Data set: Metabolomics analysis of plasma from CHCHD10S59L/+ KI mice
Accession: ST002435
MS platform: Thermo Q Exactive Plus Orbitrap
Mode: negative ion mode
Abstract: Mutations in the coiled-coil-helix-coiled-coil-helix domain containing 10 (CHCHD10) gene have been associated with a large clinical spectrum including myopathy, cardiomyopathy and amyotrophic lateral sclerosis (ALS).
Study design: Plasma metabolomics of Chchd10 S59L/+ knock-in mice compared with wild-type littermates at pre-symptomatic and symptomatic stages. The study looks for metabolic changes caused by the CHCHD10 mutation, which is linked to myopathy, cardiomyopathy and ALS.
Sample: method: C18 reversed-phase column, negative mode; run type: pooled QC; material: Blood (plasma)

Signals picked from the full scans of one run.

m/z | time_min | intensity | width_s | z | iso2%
172.829 | 1.59 | 1.1e6 | 7 | - | -
144.922 | 1.59 | 8.7e5 | 2 | - | -
351.016 | 1.59 | 2.4e5 | 15 | - | -
381.006 | 1.59 | 2.2e5 | 21 | - | -
133.050 | 1.59 | 2.2e5 | 6 | - | -
118.932 | 1.59 | 1.9e5 | 9 | - | -
218.817 | 1.59 | 1.7e5 | 3 | - | -
460.923 | 1.60 | 7.6e5 | 9 | 1 | -
323.029 | 1.60 | 4.5e5 | 10 | - | -
117.918 | 1.60 | 2.1e5 | 7 | - | -
269.879 | 1.60 | 1.7e5 | 3 | - | -
229.046 | 1.61 | 7.7e5 | 6 | - | -
113.925 | 1.61 | 3.5e5 | 8 | - | -
132.029 | 1.61 | 2.1e5 | 24 | - | -
250.952 | 1.61 | 2.0e5 | 4 | - | -
305.857 | 1.61 | 1.9e5 | 3 | - | -
292.871 | 1.61 | 4.5e5 | 3 | 1 | -
197.902 | 1.61 | 2.2e5 | 5 | - | -
283.995 | 1.61 | 2.0e5 | 28 | - | -
213.889 | 1.61 | 1.9e5 | 2 | - | -
371.012 | 1.61 | 1.9e5 | 7 | - | -
272.958 | 1.62 | 3.9e5 | 3 | - | -
275.845 | 1.62 | 1.6e5 | 3 | - | -
196.022 | 1.62 | 1.5e5 | 4 | - | -
130.050 | 1.62 | 1.5e5 | 5 | - | -
321.966 | 1.63 | 2.2e5 | 17 | - | -
219.077 | 1.63 | 1.9e5 | 3 | - | -
358.047 | 1.64 | 2.4e5 | 4 | - | -
227.960 | 1.64 | 9.8e5 | 5 | - | -
144.922 | 1.65 | 7.0e5 | 5 | - | -
298.974 | 1.65 | 2.6e5 | 4 | - | -
268.044 | 1.65 | 2.4e5 | 3 | - | -
348.018 | 1.65 | 1.6e5 | 3 | - | -
99.007 | 1.65 | 9.9e5 | 4 | 1 | -
153.868 | 1.65 | 3.9e5 | 9 | - | -
331.072 | 1.65 | 3.4e5 | 4 | - | -
432.120 | 1.65 | 2.6e5 | 3 | 1 | -
196.028 | 1.65 | 2.1e5 | 9 | - | -
217.944 | 1.65 | 2.1e5 | 4 | - | -
177.040 | 1.65 | 1.6e5 | 15 | - | -
334.951 | 1.65 | 1.6e5 | 4 | - | -
251.913 | 1.66 | 5.4e5 | 6 | - | -
347.031 | 1.66 | 4.9e5 | 4 | - | -
430.068 | 1.66 | 1.9e5 | 3 | - | -
257.028 | 1.66 | 6.3e5 | 4 | 1 | -
275.010 | 1.66 | 4.0e5 | 7 | - | -
259.963 | 1.66 | 2.4e5 | 6 | - | -
484.004 | 1.66 | 2.2e5 | 5 | 1 | -
352.014 | 1.66 | 2.0e5 | 18 | - | -
130.086 | 1.67 | 8.0e5 | 3 | 1 | -
301.026 | 1.67 | 3.4e5 | 3 | - | -
200.971 | 1.67 | 2.4e5 | 6 | - | -
287.867 | 1.67 | 1.9e5 | 5 | - | -
273.002 | 1.67 | 2.6e5 | 3 | - | -
235.919 | 1.67 | 2.3e5 | 4 | - | -
323.934 | 1.67 | 2.0e5 | 4 | - | -
236.969 | 1.67 | 1.6e5 | 5 | - | -
337.003 | 1.68 | 1.9e5 | 4 | - | -
185.006 | 1.68 | 1.6e5 | 5 | - | -
243.881 | 1.68 | 7.3e5 | 6 | - | -
155.865 | 1.68 | 2.6e5 | 6 | - | -
267.899 | 1.68 | 2.4e5 | 6 | - | -
210.019 | 1.68 | 2.0e5 | 9 | - | -
245.878 | 1.68 | 1.6e5 | 4 | - | -
223.918 | 1.68 | 1.6e5 | 7 | - | -
206.915 | 1.68 | 1.5e5 | 5 | - | -
367.011 | 1.69 | 9.1e5 | 27 | - | -
233.947 | 1.69 | 4.8e5 | 9 | - | -
199.941 | 1.69 | 1.7e5 | 5 | - | -
256.105 | 1.69 | 2.1e5 | 4 | - | -
281.855 | 1.69 | 6.0e5 | 5 | - | -
160.061 | 1.69 | 2.4e5 | 5 | - | -
253.910 | 1.69 | 1.8e5 | 6 | - | -
175.024 | 1.70 | 2.0e5 | 10 | - | -
201.802 | 1.71 | 5.1e5 | 15 | - | -
124.006 | 1.71 | 1.6e5 | 11 | - | -
193.815 | 1.72 | 2.5e5 | 10 | - | -
185.056 | 1.72 | 4.0e5 | 6 | - | -
118.926 | 1.72 | 3.8e5 | 2 | - | -
356.007 | 1.72 | 3.0e5 | 17 | - | -
368.009 | 1.73 | 8.6e5 | 26 | - | -
295.005 | 1.74 | 1.8e5 | 19 | - | -
114.933 | 1.74 | 6.9e5 | 30 | - | -
123.901 | 1.74 | 2.0e5 | 14 | - | -
255.822 | 1.75 | 6.5e5 | 67 | - | -
162.838 | 1.75 | 3.3e5 | 14 | - | -
235.072 | 1.75 | 2.3e5 | 4 | - | -
163.846 | 1.76 | 2.2e5 | 11 | - | -
178.017 | 1.76 | 5.8e5 | 9 | - | -
99.924 | 1.76 | 5.6e5 | 3 | - | -
215.886 | 1.76 | 2.7e5 | 11 | - | -
219.845 | 1.76 | 1.8e5 | 12 | - | -
225.897 | 1.77 | 6.9e5 | 13 | - | -
257.819 | 1.77 | 5.8e5 | 71 | - | -
160.841 | 1.77 | 3.5e5 | 22 | - | -
259.816 | 1.77 | 2.3e5 | 31 | - | -
205.839 | 1.77 | 1.1e6 | 13 | - | -
118.926 | 1.77 | 3.9e5 | 3 | - | -
215.868 | 1.78 | 4.0e5 | 10 | - | -
356.112 | 1.78 | 2.6e5 | 5 | - | -
188.056 | 1.78 | 8.7e5 | 5 | 1 | -
157.862 | 1.78 | 4.3e5 | 13 | - | -
124.890 | 1.78 | 1.7e5 | 12 | - | -
207.836 | 1.79 | 1.1e6 | 11 | - | -
209.833 | 1.79 | 3.8e5 | 11 | - | -
125.872 | 1.79 | 2.0e5 | 7 | - | -
122.893 | 1.79 | 5.6e5 | 12 | - | -
118.926 | 1.79 | 3.6e5 | 3 | - | -
159.859 | 1.79 | 2.9e5 | 12 | - | -
143.034 | 1.79 | 2.3e5 | 11 | - | -
197.902 | 1.80 | 3.5e5 | 12 | - | -
290.089 | 1.80 | 3.9e5 | 8 | - | -
161.849 | 1.81 | 2.7e5 | 9 | - | -
119.034 | 1.81 | 3.7e5 | 1 | - | -
227.894 | 1.81 | 2.4e5 | 12 | - | -
261.851 | 1.82 | 3.6e5 | 13 | - | -
125.872 | 1.83 | 1.9e5 | 5 | - | -
216.099 | 1.84 | 1.8e5 | 3 | - | -
352.854 | 1.84 | 5.2e5 | 13 | - | -
90.932 | 1.84 | 2.2e5 | 94 | - | -
362.051 | 1.85 | 5.4e5 | 8 | - | -
342.120 | 1.85 | 4.2e5 | 7 | 1 | -
118.926 | 1.85 | 3.9e5 | 2 | - | -
369.924 | 1.85 | 1.7e5 | 4 | - | -
119.034 | 1.86 | 4.2e5 | 9 | - | -
147.029 | 1.86 | 3.3e5 | 5 | - | -
217.865 | 1.86 | 2.6e5 | 9 | - | -
333.095 | 1.86 | 2.0e5 | 4 | 1 | -
110.024 | 1.86 | 1.6e5 | 5 | - | -
279.039 | 1.86 | 1.1e6 | 4 | - | -
387.985 | 1.86 | 5.3e5 | 4 | 1 | -
341.030 | 1.86 | 3.6e5 | 4 | 1 | -
281.036 | 1.86 | 3.5e5 | 4 | - | -
403.904 | 1.86 | 3.2e5 | 4 | - | -
200.056 | 1.86 | 1.5e5 | 5 | - | -
367.928 | 1.87 | 2.5e5 | 4 | - | -
99.924 | 1.87 | 5.0e5 | 4 | - | -
405.901 | 1.87 | 2.8e5 | 5 | 1 | -
558.065 | 1.90 | 2.4e5 | 12 | 1 | -
118.926 | 1.91 | 4.2e5 | 3 | - | -
245.967 | 1.92 | 2.6e5 | 5 | - | -
273.888 | 1.92 | 2.4e5 | 5 | - | -
347.110 | 1.92 | 2.2e5 | 3 | - | -
265.879 | 1.92 | 1.8e5 | 5 | - | -
245.983 | 1.92 | 2.8e5 | 4 | - | -
202.965 | 1.92 | 2.7e5 | 5 | - | -
225.909 | 1.92 | 2.4e5 | 5 | - | -
222.989 | 1.92 | 2.2e5 | 4 | - | -
229.069 | 1.92 | 1.8e5 | 3 | - | -
245.947 | 1.92 | 1.6e5 | 5 | - | -
231.899 | 1.93 | 3.9e5 | 5 | - | -
237.934 | 1.93 | 9.3e5 | 5 | 1 | 33
224.023 | 1.93 | 3.8e5 | 9 | - | -
118.926 | 1.93 | 3.7e5 | 2 | - | -
232.998 | 1.93 | 3.5e5 | 5 | - | -
364.890 | 1.93 | 2.2e5 | 5 | - | -
185.962 | 1.93 | 2.0e5 | 5 | - | -
204.965 | 1.93 | 1.7e5 | 3 | - | -
59.012 | 1.94 | 3.1e5 | 5 | - | -
263.882 | 1.94 | 2.4e5 | 4 | - | -
297.945 | 1.94 | 1.7e5 | 5 | - | -
171.027 | 1.94 | 4.7e5 | 4 | - | -
96.949 | 1.97 | 1.6e5 | 2 | - | -
119.034 | 2.00 | 4.9e5 | 8 | - | -
142.050 | 2.00 | 2.2e5 | 5 | - | -
235.072 | 2.00 | 1.8e5 | 5 | - | -
118.926 | 2.00 | 3.6e5 | 6 | - | -
97.958 | 2.00 | 2.7e5 | 11 | - | -
162.893 | 2.00 | 2.4e5 | 216 | - | -
144.922 | 2.01 | 5.7e5 | 23 | - | -
99.924 | 2.01 | 5.1e5 | 7 | - | -
130.050 | 2.02 | 4.8e5 | 2 | - | -
709.113 | 2.03 | 2.7e5 | 5 | - | -
160.892 | 2.04 | 1.8e5 | 251 | - | -
664.057 | 2.04 | 2.1e5 | 5 | 1 | 17
96.949 | 2.04 | 2.0e5 | 4 | - | -
130.050 | 2.05 | 6.1e5 | 4 | 1 | -
232.998 | 2.06 | 1.6e5 | 5 | - | -
253.919 | 2.06 | 6.5e5 | 4 | - | -
73.028 | 2.07 | 7.1e5 | 4 | 1 | -
237.934 | 2.07 | 3.6e5 | 4 | - | -
99.924 | 2.07 | 4.7e5 | 1 | - | -
221.066 | 2.07 | 1.9e5 | 5 | - | -
171.027 | 2.07 | 1.7e5 | 4 | - | -
259.999 | 2.07 | 1.7e5 | 3 | - | -
99.924 | 2.11 | 4.7e5 | 3 | - | -
118.926 | 2.11 | 3.3e5 | 5 | - | -
253.093 | 2.13 | 1.7e5 | 4 | - | -
118.926 | 2.14 | 3.1e5 | 1 | - | -
118.926 | 2.16 | 3.3e5 | 2 | - | -
119.034 | 2.17 | 4.4e5 | 5 | - | -
303.084 | 2.17 | 2.2e5 | 5 | 1 | -
219.077 | 2.17 | 3.5e5 | 4 | - | -
99.924 | 2.18 | 5.1e5 | 4 | - | -
118.926 | 2.19 | 3.5e5 | 2 | - | -
347.040 | 2.20 | 8.0e5 | 9 | - | -
251.864 | 2.21 | 2.1e5 | 5 | - | -
253.861 | 2.21 | 1.8e5 | 4 | - | -
96.949 | 2.22 | 2.9e5 | 5 | - | -
118.926 | 2.23 | 3.0e5 | 1 | - | -
215.886 | 2.23 | 2.3e5 | 9 | - | -
114.933 | 2.24 | 5.7e5 | 2 | - | -
164.947 | 2.24 | 2.5e5 | 18 | - | -
118.926 | 2.25 | 3.7e5 | 4 | - | -
96.949 | 2.27 | 4.3e5 | 2 | - | -
122.893 | 2.29 | 3.9e5 | 4 | - | -
118.926 | 2.31 | 3.2e5 | 3 | - | -
104.042 | 2.31 | 3.2e5 | 7 | - | -
222.989 | 2.31 | 1.6e5 | 5 | - | -
227.905 | 2.33 | 3.8e5 | 7 | - | -
183.876 | 2.33 | 3.4e5 | 44 | - | -
247.963 | 2.33 | 3.3e5 | 7 | - | -
229.902 | 2.33 | 2.9e5 | 6 | - | -
96.934 | 2.34 | 1.6e5 | 6 | - | -
114.933 | 2.34 | 5.7e5 | 6 | - | -
253.919 | 2.34 | 4.1e5 | 6 | - | -
164.947 | 2.34 | 2.8e5 | 26 | - | -
239.903 | 2.37 | 4.5e5 | 413 | - | -
118.926 | 2.37 | 3.2e5 | 3 | - | -
119.034 | 2.38 | 4.6e5 | 14 | - | -
98.963 | 2.39 | 6.0e5 | 42 | - | -
216.909 | 2.41 | 2.4e5 | 29 | - | -
213.887 | 2.41 | 6.6e5 | 56 | - | -
247.839 | 2.41 | 6.0e5 | 35 | - | -
99.924 | 2.41 | 4.6e5 | 1 | - | -
239.887 | 2.41 | 2.1e5 | 48 | - | -
169.882 | 2.42 | 1.7e5 | 55 | - | -
114.933 | 2.43 | 5.5e5 | 6 | - | -
118.926 | 2.43 | 3.1e5 | 3 | - | -
231.854 | 2.44 | 1.6e5 | 55 | - | -
97.958 | 2.44 | 5.3e5 | 50 | - | -
119.034 | 2.44 | 4.8e5 | 18 | - | -
237.888 | 2.44 | 1.9e5 | 43 | - | -
118.926 | 2.47 | 3.2e5 | 3 | - | -
196.885 | 2.47 | 3.7e5 | 44 | - | -
114.933 | 2.48 | 5.4e5 | 4 | - | -
145.050 | 2.48 | 3.7e5 | 4 | - | -
358.811 | 2.48 | 2.8e5 | 49 | - | -
145.050 | 2.51 | 4.0e5 | 3 | - | -
99.924 | 2.51 | 4.7e5 | 2 | - | -
204.892 | 2.51 | 2.6e5 | 49 | - | -
180.912 | 2.51 | 2.5e5 | 51 | - | -
96.934 | 2.51 | 1.6e5 | 6 | - | -
118.926 | 2.52 | 2.9e5 | 2 | - | -
291.865 | 2.52 | 2.4e5 | 50 | - | -
96.949 | 2.53 | 4.2e5 | 5 | - | -
130.086 | 2.54 | 7.9e5 | 13 | - | -
292.141 | 2.54 | 1.1e6 | 12 | 1 | -
134.894 | 2.54 | 6.8e5 | 45 | - | -
202.108 | 2.54 | 3.4e5 | 10 | - | -
390.108 | 2.54 | 3.3e5 | 12 | - | -
159.893 | 2.54 | 1.6e5 | 218 | - | -
118.926 | 2.55 | 3.2e5 | 1 | - | -
226.918 | 2.55 | 2.6e5 | 46 | - | -
260.024 | 2.56 | 2.3e5 | 7 | - | -
227.067 | 2.57 | 5.2e5 | 5 | - | -
159.029 | 2.57 | 2.2e5 | 15 | - | -
273.073 | 2.57 | 3.2e5 | 5 | 1 | -
99.924 | 2.58 | 4.5e5 | 3 | - | -
118.926 | 2.58 | 2.7e5 | 2 | - | -
114.933 | 2.60 | 5.6e5 | 6 | - | -
99.924 | 2.62 | 4.8e5 | 3 | - | -
61.987 | 2.65 | 2.6e5 | 7 | - | -
114.933 | 2.68 | 5.3e5 | 13 | - | -
99.924 | 2.70 | 4.9e5 | 5 | - | -
115.039 | 2.72 | 2.4e5 | 14 | - | -
173.045 | 2.72 | 1.7e5 | 5 | - | -
118.926 | 2.74 | 3.2e5 | 3 | - | -
164.947 | 2.76 | 2.3e5 | 10 | - | -
118.926 | 2.81 | 3.1e5 | 3 | - | -
61.987 | 2.81 | 2.4e5 | 6 | - | -
173.008 | 2.82 | 6.2e5 | 10 | 1 | -
129.018 | 2.83 | 3.9e5 | 13 | 1 | -
147.065 | 2.83 | 2.3e5 | 5 | - | -
101.023 | 2.84 | 4.3e5 | 15 | - | -
114.933 | 2.85 | 5.3e5 | 3 | - | -
118.926 | 2.85 | 3.0e5 | 2 | - | -
96.949 | 2.86 | 1.8e5 | 4 | - | -
99.924 | 2.87 | 4.7e5 | 1 | - | -
118.926 | 2.87 | 2.9e5 | 1 | - | -
118.926 | 2.89 | 2.8e5 | 2 | - | -
188.002 | 2.92 | 2.2e5 | 6 | - | -
275.958 | 2.95 | 2.1e5 | 5 | - | -
118.926 | 2.96 | 3.3e5 | 5 | - | -
114.933 | 2.97 | 5.0e5 | 167 | - | -
99.924 | 3.00 | 4.7e5 | 13 | - | -
118.926 | 3.01 | 2.6e5 | 2 | - | -
205.071 | 3.02 | 1.6e5 | 5 | - | -
61.987 | 3.05 | 2.6e5 | 13 | - | -
267.074 | 3.06 | 2.8e5 | 11 | - | -
118.926 | 3.10 | 2.8e5 | 4 | - | -
118.926 | 3.12 | 2.7e5 | 5 | - | -
103.039 | 3.14 | 3.1e5 | 129 | - | -
99.925 | 3.16 | 4.5e5 | 13 | - | -
118.926 | 3.20 | 2.6e5 | 1 | - | -
118.926 | 3.25 | 2.6e5 | 3 | - | -
118.926 | 3.28 | 2.9e5 | 3 | - | -
118.926 | 3.33 | 2.6e5 | 2 | - | -
118.926 | 3.35 | 2.6e5 | 2 | - | -
122.893 | 3.36 | 4.2e5 | 153 | - | -
174.828 | 3.36 | 3.7e5 | 302 | - | -
232.059 | 3.37 | 4.6e5 | 6 | - | -
118.926 | 3.37 | 2.5e5 | 1 | - | -
248.033 | 3.38 | 1.5e5 | 5 | - | -
308.995 | 3.38 | 8.9e5 | 6 | 1 | -
101.023 | 3.38 | 3.4e5 | 28 | - | -
299.936 | 3.38 | 2.3e5 | 4 | - | -
428.068 | 3.38 | 2.3e5 | 4 | - | -
355.000 | 3.38 | 2.2e5 | 6 | 1 | -
297.939 | 3.38 | 2.1e5 | 4 | 1 | -
288.937 | 3.38 | 1.8e5 | 4 | - | -
99.925 | 3.39 | 5.4e5 | 8 | - | -
147.044 | 3.39 | 2.3e5 | 3 | - | -
474.074 | 3.39 | 2.0e5 | 3 | 1 | -
324.914 | 3.39 | 2.7e5 | 4 | 1 | 96
294.030 | 3.39 | 2.6e5 | 5 | 1 | -
360.957 | 3.39 | 1.6e5 | 6 | - | -
318.010 | 3.40 | 1.9e5 | 6 | - | -
165.074 | 3.40 | 6.0e5 | 6 | - | -
118.926 | 3.40 | 2.7e5 | 1 | - | -
142.050 | 3.40 | 1.6e5 | 7 | - | -
370.128 | 3.40 | 2.5e5 | 6 | - | -
99.925 | 3.44 | 4.7e5 | 5 | - | -
147.065 | 3.44 | 2.6e5 | 5 | - | -
118.926 | 3.47 | 2.9e5 | 6 | - | -
179.936 | 3.51 | 2.7e5 | 355 | - | -
118.926 | 3.57 | 2.8e5 | 5 | - | -
99.925 | 3.62 | 4.6e5 | 17 | - | -
118.926 | 3.66 | 2.5e5 | 5 | - | -
163.941 | 3.68 | 2.4e5 | 291 | - | -
118.926 | 3.70 | 2.6e5 | 11 | - | -
170.941 | 3.73 | 1.8e5 | 210 | - | -
205.935 | 3.78 | 2.0e5 | 289 | - | -
245.114 | 3.81 | 3.0e5 | 5 | 1 | -
113.925 | 3.81 | 1.7e5 | 5 | - | -
90.932 | 3.82 | 2.1e5 | 23 | - | -
113.023 | 3.88 | 3.0e5 | 26 | - | -
118.926 | 3.88 | 2.4e5 | 2 | - | -
118.926 | 3.93 | 2.4e5 | 3 | - | -
113.925 | 3.93 | 1.7e5 | 7 | - | -
142.050 | 3.93 | 1.6e5 | 17 | - | -
117.055 | 3.94 | 3.7e5 | 6 | 1 | -
118.926 | 3.95 | 2.4e5 | 2 | - | -
113.925 | 3.95 | 1.6e5 | 3 | - | -
118.926 | 4.02 | 2.5e5 | 5 | - | -
117.018 | 4.06 | 1.6e5 | 5 | - | -
113.925 | 4.07 | 1.7e5 | 9 | - | -
198.936 | 4.12 | 8.7e5 | 274 | - | -
118.926 | 4.13 | 2.5e5 | 6 | - | -
99.925 | 4.14 | 4.4e5 | 20 | - | -
118.926 | 4.18 | 2.4e5 | 2 | - | -
90.932 | 4.21 | 2.0e5 | 14 | - | -
118.926 | 4.28 | 2.6e5 | 8 | - | -
235.072 | 4.29 | 2.0e5 | 5 | - | -
117.018 | 4.30 | 1.9e5 | 13 | - | -
118.926 | 4.38 | 2.5e5 | 8 | - | -
308.099 | 4.40 | 2.1e5 | 291 | - | -
118.926 | 4.46 | 2.4e5 | 2 | - | -
113.925 | 4.46 | 1.9e5 | 25 | - | -
212.054 | 4.48 | 1.9e5 | 6 | 1 | -
118.926 | 4.48 | 2.5e5 | 3 | - | -
288.990 | 4.49 | 1.6e5 | 5 | - | -
118.926 | 4.54 | 2.3e5 | 2 | - | -
118.926 | 4.60 | 2.5e5 | 3 | - | -
113.925 | 4.60 | 2.0e5 | 3 | - | -
285.910 | 4.63 | 2.3e5 | 113 | - | -
146.938 | 4.64 | 2.2e5 | 152 | - | -
117.018 | 4.67 | 2.4e5 | 23 | - | -
233.931 | 4.69 | 3.0e5 | 358 | - | -
118.926 | 4.71 | 2.6e5 | 17 | - | -
117.055 | 4.74 | 4.6e5 | 4 | - | -
99.925 | 4.76 | 5.1e5 | 29 | - | -
215.868 | 4.77 | 7.4e5 | 137 | - | -
217.865 | 4.79 | 4.7e5 | 138 | - | -
157.862 | 4.79 | 3.6e5 | 184 | - | -
257.914 | 4.80 | 1.6e5 | 114 | - | -
101.023 | 4.82 | 3.3e5 | 271 | - | -
117.055 | 4.87 | 6.0e5 | 4 | 1 | -
159.065 | 4.88 | 2.9e5 | 7 | - | -
261.978 | 4.88 | 1.9e5 | 5 | - | -
117.018 | 4.89 | 2.7e5 | 20 | - | -
235.082 | 4.91 | 3.9e5 | 4 | 1 | -
309.110 | 4.91 | 4.5e5 | 3 | 1 | -
90.932 | 4.95 | 2.1e5 | 49 | - | -
164.071 | 5.01 | 4.9e5 | 5 | 1 | -
236.093 | 5.02 | 3.0e5 | 5 | 1 | -
236.930 | 5.03 | 1.9e5 | 172 | - | -
340.104 | 5.11 | 1.8e5 | 3 | 1 | -
229.874 | 5.11 | 1.6e5 | 113 | - | -
313.057 | 5.12 | 2.2e5 | 5 | - | -
277.060 | 5.15 | 2.8e5 | 3 | 1 | 34
365.948 | 5.15 | 1.9e5 | 3 | 1 | 67
287.089 | 5.15 | 1.1e6 | 3 | 1 | 3
118.926 | 5.15 | 2.8e5 | 16 | - | -
118.926 | 5.19 | 2.7e5 | 1 | - | -
187.061 | 5.26 | 6.0e5 | 3 | 1 | -
357.021 | 5.27 | 1.6e5 | 4 | - | -
348.006 | 5.27 | 1.1e6 | 4 | 1 | -
134.894 | 5.27 | 8.4e5 | 201 | - | -
394.011 | 5.27 | 4.7e5 | 4 | 1 | -
